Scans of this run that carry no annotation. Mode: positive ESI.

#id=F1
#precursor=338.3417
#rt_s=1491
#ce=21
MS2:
(113.8400,15)
(148.9828,14)
(260.1256,14)
(338.3419,100)
END

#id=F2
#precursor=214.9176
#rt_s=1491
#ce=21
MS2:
(54.9751,60)
(59.0567,67)
(74.0965,100)
(154.1590,93)
(214.9181,78)
END

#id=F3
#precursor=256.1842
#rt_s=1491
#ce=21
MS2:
(98.9794,2)
(110.9904,2)
(136.8988,2)
(158.8427,2)
(176.8644,1)
(194.0092,10)
(203.0849,9)
(256.1841,100)
END

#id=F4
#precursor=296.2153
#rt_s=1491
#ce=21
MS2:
(90.9768,17)
(99.0466,8)
(106.9211,7)
(125.1072,23)
(203.0854,42)
(207.1856,47)
(235.7390,6)
(248.1879,8)
(296.2155,100)
END

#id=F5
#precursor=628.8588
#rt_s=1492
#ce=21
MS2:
(202.0780,100)
(215.0235,20)
(344.1468,21)
(515.2568,23)
END

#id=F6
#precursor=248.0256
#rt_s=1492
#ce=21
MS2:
(88.0590,18)
(88.9558,17)
(174.9726,26)
(202.0777,72)
(205.9921,16)
(248.0253,100)
END

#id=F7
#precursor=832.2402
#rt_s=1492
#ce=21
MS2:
(108.9765,6)
(149.0452,7)
(202.0780,18)
(221.0852,6)
(227.0368,4)
(239.0957,6)
(281.0521,8)
(285.0106,6)
(299.0623,17)
(320.8832,4)
(328.0572,4)
(355.0704,43)
(413.4110,5)
(415.0356,7)
(429.0912,10)
(736.9063,4)
(832.2401,100)
END

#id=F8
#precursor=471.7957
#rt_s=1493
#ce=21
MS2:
(66.9797,17)
(202.0779,100)
(203.0838,27)
(220.9918,18)
(280.0008,20)
(396.8663,15)
END

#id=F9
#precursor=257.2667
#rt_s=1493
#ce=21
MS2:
(84.0912,8)
(91.0351,7)
(202.0779,41)
(203.0853,7)
(257.2668,100)
END

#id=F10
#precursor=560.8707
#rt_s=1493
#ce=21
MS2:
(60.8956,26)
(91.9592,20)
(158.9638,25)
(202.0782,100)
(222.7456,25)
(253.2818,21)
(271.0760,20)
(356.3404,22)
(404.1464,21)
(426.9657,21)
END

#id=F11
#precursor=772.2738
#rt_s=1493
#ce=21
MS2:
(202.0779,100)
(332.2784,19)
(378.3990,22)
(491.3926,21)
(772.2739,54)
END

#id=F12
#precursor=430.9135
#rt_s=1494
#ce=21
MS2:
(67.9945,40)
(98.9844,100)
(117.9850,41)
(149.1293,44)
(158.9647,95)
(165.1475,40)
(236.1616,49)
(287.1802,40)
(361.0266,48)
END

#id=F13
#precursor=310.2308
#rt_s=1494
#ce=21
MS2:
(202.0780,94)
(207.1858,46)
(225.2403,14)
(264.0850,12)
(310.2319,100)
END

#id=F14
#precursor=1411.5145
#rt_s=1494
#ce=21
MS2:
(202.0781,100)
(203.0849,18)
(356.3575,18)
(532.0585,19)
(822.9634,18)
(1113.4894,17)
(1200.8458,15)
END

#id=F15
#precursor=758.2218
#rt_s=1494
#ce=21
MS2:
(149.0449,5)
(167.0556,6)
(193.7811,2)
(196.1107,2)
(203.9028,2)
(221.0847,7)
(225.0426,7)
(239.0947,7)
(281.0512,10)
(299.0615,31)
(341.0182,7)
(355.0705,12)
(359.0282,15)
(415.0360,13)
(429.0880,17)
(442.9408,2)
(503.1067,11)
(758.2215,100)
END

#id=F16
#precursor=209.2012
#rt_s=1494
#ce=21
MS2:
(84.0337,2)
(118.1525,2)
(130.9099,2)
(152.9048,2)
(203.0669,2)
(209.2012,100)
END

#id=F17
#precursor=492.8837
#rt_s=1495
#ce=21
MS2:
(88.0862,11)
(102.1277,67)
(158.9638,38)
(203.0860,100)
(226.1784,11)
(284.1147,13)
(311.3032,11)
(356.9101,13)
(394.8958,12)
(476.3829,11)
(492.8857,22)
END

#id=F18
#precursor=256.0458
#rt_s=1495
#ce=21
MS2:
(57.0796,9)
(63.8931,7)
(82.8960,10)
(174.1047,10)
(194.0091,71)
(235.1609,10)
(256.0459,100)
END

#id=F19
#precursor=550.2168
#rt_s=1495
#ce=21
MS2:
(119.9268,87)
(270.9200,100)
(343.7988,88)
(409.1822,95)
(470.9305,95)
END

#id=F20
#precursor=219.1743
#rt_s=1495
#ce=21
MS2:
(97.9032,5)
(163.9120,5)
(215.2621,5)
(219.1742,100)
END

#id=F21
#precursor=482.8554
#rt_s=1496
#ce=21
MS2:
(59.9529,77)
(66.0652,93)
(74.0909,61)
(80.9479,100)
(96.9233,68)
(302.9699,87)
(374.0527,68)
(391.3565,68)
(439.1101,75)
END

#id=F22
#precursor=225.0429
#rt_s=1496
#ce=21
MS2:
(100.1120,100)
(102.1277,40)
(131.1551,32)
(178.0580,33)
(189.8970,36)
END

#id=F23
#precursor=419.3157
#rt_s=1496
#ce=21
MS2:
(104.0233,66)
(107.0722,73)
(282.9048,100)
(314.6833,66)
END

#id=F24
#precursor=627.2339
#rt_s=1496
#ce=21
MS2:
(103.9417,12)
(104.1374,12)
(203.0849,100)
(264.2656,16)
(319.2473,14)
(353.9272,14)
(426.7111,16)
END

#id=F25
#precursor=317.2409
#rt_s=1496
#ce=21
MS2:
(62.0728,28)
(102.1278,100)
(105.9059,34)
(120.9255,31)
(125.0433,29)
(297.0482,41)
END

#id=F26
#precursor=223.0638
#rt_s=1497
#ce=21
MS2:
(149.0233,35)
(223.0637,100)
END

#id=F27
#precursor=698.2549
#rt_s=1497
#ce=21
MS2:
(221.0845,36)
(225.0438,26)
(239.0947,28)
(278.9162,14)
(292.7165,13)
(295.1035,38)
(313.1244,14)
(369.1218,29)
(670.1919,12)
(684.3210,15)
(698.2559,100)
END

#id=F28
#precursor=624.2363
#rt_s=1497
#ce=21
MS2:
(89.0942,16)
(123.8736,14)
(155.1897,14)
(203.0860,100)
(221.0849,20)
(239.0939,17)
(283.9973,18)
(295.1019,20)
(299.0633,15)
(369.1210,21)
(395.8184,14)
(474.7938,18)
(624.2356,51)
END

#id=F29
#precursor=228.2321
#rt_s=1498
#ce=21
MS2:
(71.0096,5)
(126.8955,4)
(198.8430,5)
(228.2321,100)
END

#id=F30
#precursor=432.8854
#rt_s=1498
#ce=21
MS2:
(71.0603,74)
(78.0431,69)
(98.9842,100)
(152.1631,71)
(169.0176,85)
(334.7368,63)
END

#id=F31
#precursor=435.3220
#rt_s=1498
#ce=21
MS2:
(57.9267,77)
(102.8808,100)
(143.1081,76)
(253.1752,85)
(289.1470,88)
(361.2373,78)
END

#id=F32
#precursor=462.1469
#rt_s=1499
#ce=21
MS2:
(51.9445,56)
(54.9246,52)
(56.9088,50)
(66.0640,53)
(99.0401,53)
(125.9027,60)
(202.0896,100)
(216.1064,64)
(264.0037,54)
(401.1162,61)
(453.1213,61)
END

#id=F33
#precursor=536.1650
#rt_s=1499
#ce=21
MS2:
(61.0648,34)
(144.0701,35)
(171.2060,31)
(289.0444,28)
(299.0618,100)
(306.0526,32)
(415.0372,41)
(464.2823,30)
(468.8091,32)
(536.1660,65)
END

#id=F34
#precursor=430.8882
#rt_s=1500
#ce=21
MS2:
(51.9939,23)
(81.0945,20)
(98.9843,41)
(101.0038,21)
(158.9639,35)
(203.0853,100)
(418.2201,18)
(430.8871,34)
END

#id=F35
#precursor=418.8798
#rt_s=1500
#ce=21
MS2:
(54.0262,100)
(93.9828,85)
(167.2182,75)
(180.9696,89)
(181.1811,76)
(232.8983,75)
END

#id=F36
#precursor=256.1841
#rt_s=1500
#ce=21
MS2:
(55.0335,1)
(63.0784,1)
(92.0139,1)
(107.1155,2)
(125.1652,1)
(194.0097,13)
(209.9371,2)
(256.1843,100)
END

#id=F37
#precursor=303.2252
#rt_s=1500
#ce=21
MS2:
(84.9531,33)
(102.1279,100)
(109.9144,25)
(115.0633,29)
(119.0492,26)
END

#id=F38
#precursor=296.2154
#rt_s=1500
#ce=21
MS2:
(79.1089,6)
(90.9766,13)
(125.1078,29)
(207.1857,40)
(249.1820,6)
(296.2153,100)
END

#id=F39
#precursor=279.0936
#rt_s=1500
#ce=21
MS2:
(57.0699,26)
(80.9480,19)
(91.0183,13)
(91.1274,11)
(92.0933,15)
(113.9548,10)
(149.0234,100)
(167.0344,31)
(223.0748,14)
(251.0697,12)
(262.3202,10)
(279.0926,84)
END

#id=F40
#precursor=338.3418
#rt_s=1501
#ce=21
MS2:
(77.9290,15)
(93.0905,13)
(142.0188,16)
(180.0455,15)
(203.0850,100)
(231.7733,15)
(338.3421,97)
END

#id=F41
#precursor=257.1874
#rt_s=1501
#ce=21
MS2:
(150.1834,13)
(168.2196,12)
(201.7616,13)
(202.0899,20)
(223.1380,12)
(242.9326,12)
(257.1879,100)
END

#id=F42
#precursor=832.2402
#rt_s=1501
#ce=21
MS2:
(103.9245,5)
(149.0450,8)
(158.0472,5)
(203.0854,24)
(221.0840,10)
(239.0953,7)
(281.0512,12)
(299.0614,16)
(341.0168,6)
(355.0701,61)
(359.0284,8)
(380.6541,4)
(415.0376,7)
(415.6790,4)
(429.0869,7)
(433.0640,6)
(445.3355,4)
(454.9957,4)
(624.2311,5)
(768.4563,4)
(832.2404,100)
END

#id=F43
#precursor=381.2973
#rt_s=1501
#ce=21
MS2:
(52.5231,25)
(56.0815,23)
(61.5723,22)
(68.8339,23)
(75.1496,24)
(85.1321,23)
(103.7778,26)
(180.2568,31)
(185.6591,24)
(294.4548,27)
(332.0680,23)
(381.2965,100)
END

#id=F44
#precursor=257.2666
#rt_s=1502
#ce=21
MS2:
(63.9655,8)
(79.8754,7)
(157.0134,7)
(195.0125,8)
(257.2666,100)
END

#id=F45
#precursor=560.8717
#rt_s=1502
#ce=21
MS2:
(114.0638,62)
(158.9641,91)
(208.8457,72)
(237.0715,72)
(288.9222,100)
(385.7328,73)
(501.4050,65)
END

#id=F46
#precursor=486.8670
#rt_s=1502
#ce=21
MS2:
(195.9510,53)
(202.0895,100)
(398.2372,50)
(438.7625,62)
(481.7121,52)
END

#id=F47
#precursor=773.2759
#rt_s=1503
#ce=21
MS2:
(89.9699,70)
(107.9482,67)
(125.0862,72)
(157.0392,64)
(231.7446,77)
(266.1543,71)
(324.2891,70)
(356.9811,68)
(504.1422,88)
(773.2751,100)
END

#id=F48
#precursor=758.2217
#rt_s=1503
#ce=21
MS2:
(116.0196,2)
(149.0448,6)
(167.0556,6)
(183.2022,2)
(191.1115,2)
(221.0845,7)
(223.0636,2)
(225.0430,6)
(239.0950,6)
(281.0508,8)
(295.1021,2)
(299.0619,28)
(300.0625,2)
(341.0179,5)
(344.9770,3)
(355.0696,11)
(359.0281,17)
(404.9676,2)
(415.0368,12)
(429.0889,17)
(445.3906,2)
(462.0702,2)
(482.1736,2)
(503.1061,11)
(602.2927,2)
(758.2213,100)
END

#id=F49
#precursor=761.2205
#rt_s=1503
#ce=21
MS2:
(184.0732,20)
(203.0851,44)
(300.0620,11)
(301.0606,11)
(359.0285,11)
(505.1044,11)
(521.3608,10)
(669.9338,9)
(758.2732,10)
(761.2200,100)
END

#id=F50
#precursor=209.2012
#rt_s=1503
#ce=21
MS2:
(149.0232,3)
(209.2012,100)
END

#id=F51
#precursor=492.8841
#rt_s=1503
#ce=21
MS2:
(78.0683,18)
(102.1277,100)
(117.0407,21)
(158.9640,57)
(163.0141,18)
(202.0664,36)
(203.0854,94)
(219.9784,21)
(228.7608,17)
(246.8285,20)
END

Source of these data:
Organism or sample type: Homo sapiens; human cytomegalovirus
Instrument: Thermo Orbitrap Exploris 240
Method: positive mode, reversed phase C18
Treatment: HCMV infection with vehicle (water)
Material: cultured primary fibroblast cells
Time: 72 hours post infection
Strain: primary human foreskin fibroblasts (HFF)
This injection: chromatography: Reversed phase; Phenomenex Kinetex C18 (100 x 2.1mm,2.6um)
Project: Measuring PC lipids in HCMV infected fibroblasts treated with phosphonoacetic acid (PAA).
